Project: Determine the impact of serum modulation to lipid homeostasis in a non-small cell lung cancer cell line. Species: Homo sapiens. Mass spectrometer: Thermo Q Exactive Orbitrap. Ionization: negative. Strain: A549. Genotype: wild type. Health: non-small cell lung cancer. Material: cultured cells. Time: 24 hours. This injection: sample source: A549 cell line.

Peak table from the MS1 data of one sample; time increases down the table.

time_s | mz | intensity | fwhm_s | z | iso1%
136 | 243.124 | 5.4e4 | 23 | - | -
136 | 321.111 | 4.4e4 | 20 | - | -
136 | 461.240 | 4.4e4 | 28 | - | -
137 | 215.093 | 7.5e4 | 23 | - | -
137 | 375.166 | 6.0e4 | 24 | - | -
137 | 371.172 | 6.0e4 | 22 | - | -
137 | 415.198 | 5.5e4 | 24 | - | -
137 | 459.225 | 5.4e4 | 24 | - | -
137 | 431.193 | 5.2e4 | 25 | - | -
137 | 373.151 | 5.2e4 | 23 | - | -
137 | 371.208 | 5.1e4 | 30 | - | -
137 | 431.229 | 5.0e4 | 31 | - | -
137 | 255.124 | 4.6e4 | 23 | - | -
137 | 359.135 | 4.4e4 | 23 | - | -
137 | 339.145 | 5.9e4 | 23 | - | -
137 | 417.214 | 4.7e4 | 25 | - | -
137 | 389.182 | 4.4e4 | 29 | - | -
137 | 287.150 | 4.3e4 | 26 | - | -
138 | 275.108 | 8.0e4 | 17 | - | -
138 | 445.245 | 4.6e4 | 28 | - | -
139 | 399.167 | 4.9e4 | 23 | - | -
139 | 303.145 | 4.8e4 | 26 | - | -
139 | 443.229 | 4.4e4 | 28 | - | -
139 | 368.977 | 7.8e4 | 29 | - | -
139 | 318.980 | 6.5e4 | 25 | - | -
139 | 266.989 | 6.4e4 | 23 | - | -
139 | 241.108 | 5.4e4 | 25 | - | -
140 | 403.198 | 8.2e4 | 27 | - | -
140 | 315.182 | 5.1e4 | 28 | - | -
140 | 357.192 | 6.2e4 | 26 | - | -
141 | 659.398 | 5.8e4 | 31 | - | -
142 | 418.975 | 1.4e5 | 33 | - | -
144 | 299.187 | 6.5e4 | 29 | - | -
151 | 462.965 | 6.2e4 | 34 | - | -
164 | 293.177 | 1.2e5 | 36 | 1 | 18
188 | 265.148 | 1.4e5 | 46 | - | -
235 | 297.243 | 5.0e4 | 51 | - | -
244 | 422.328 | 8.4e4 | 49 | 1 | 30
261 | 524.279 | 5.0e4 | 44 | 1 | 33
261 | 255.822 | 6.4e4 | 308 | - | -
